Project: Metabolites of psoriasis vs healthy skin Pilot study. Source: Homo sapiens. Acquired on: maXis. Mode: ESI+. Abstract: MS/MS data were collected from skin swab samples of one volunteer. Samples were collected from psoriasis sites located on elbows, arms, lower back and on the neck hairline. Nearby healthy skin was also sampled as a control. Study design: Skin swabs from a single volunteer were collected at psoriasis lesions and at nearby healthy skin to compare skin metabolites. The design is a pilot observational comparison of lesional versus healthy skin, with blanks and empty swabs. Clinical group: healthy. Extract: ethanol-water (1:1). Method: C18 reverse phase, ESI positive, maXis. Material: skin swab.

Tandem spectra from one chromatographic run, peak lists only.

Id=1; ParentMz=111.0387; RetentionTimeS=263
|m/e|height|
|---|---|
|106.0305|58|
|99.0127|100|
|97.0261|62|
|87.0037|41|

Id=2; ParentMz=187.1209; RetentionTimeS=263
|m/e|height|
|---|---|
|187.1200|100|
|181.1252|35|
|169.9848|30|
|118.9740|28|
|116.0154|34|

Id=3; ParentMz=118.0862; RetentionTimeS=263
|m/e|height|
|---|---|
|118.0862|100|
|100.9947|15|

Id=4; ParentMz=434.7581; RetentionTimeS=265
|m/e|height|
|---|---|
|434.7606|100|
|377.8025|46|
|361.0185|49|
|327.7016|63|
|285.9668|67|
|285.1606|52|
|263.1509|60|
|223.1707|46|
|124.1204|47|
|123.1198|54|

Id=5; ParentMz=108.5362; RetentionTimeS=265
|m/e|height|
|---|---|
|98.5121|100|
|98.3707|14|
|97.5129|37|
|90.9488|28|

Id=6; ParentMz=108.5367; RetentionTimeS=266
|m/e|height|
|---|---|
|98.8722|17|
|98.6075|7|
|98.5125|100|
|97.6759|10|
|97.5129|25|
|87.0036|28|
|75.9942|17|

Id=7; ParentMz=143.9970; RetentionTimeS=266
|m/e|height|
|---|---|
|120.0235|100|
|103.9568|80|
|97.0091|72|
|84.9594|80|
|83.0227|61|

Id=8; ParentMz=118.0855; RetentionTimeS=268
|m/e|height|
|---|---|
|118.0874|100|
|105.0237|15|
|101.0566|23|

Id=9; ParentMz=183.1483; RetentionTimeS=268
|m/e|height|
|---|---|
|183.1514|100|
|171.0777|53|
|162.0120|41|
|161.0822|52|
|159.9720|46|
|157.1322|39|
|156.1363|74|
|155.1035|41|
|152.0805|46|
|137.1301|41|

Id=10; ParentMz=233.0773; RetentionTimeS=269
|m/e|height|
|---|---|
|233.0744|100|
|210.0328|25|
|197.1146|30|
|187.0997|34|
|182.9920|15|
|178.0773|27|
|131.0327|27|
|117.0670|23|

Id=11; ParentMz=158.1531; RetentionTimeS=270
|m/e|height|
|---|---|
|158.1523|100|
|140.9579|23|
|131.0713|23|
|97.0639|22|

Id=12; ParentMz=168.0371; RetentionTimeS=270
|m/e|height|
|---|---|
|162.0119|20|
|141.0584|31|
|134.0099|16|
|133.9662|11|
|116.9658|25|
|107.0497|100|
|84.9557|13|
|82.9484|19|
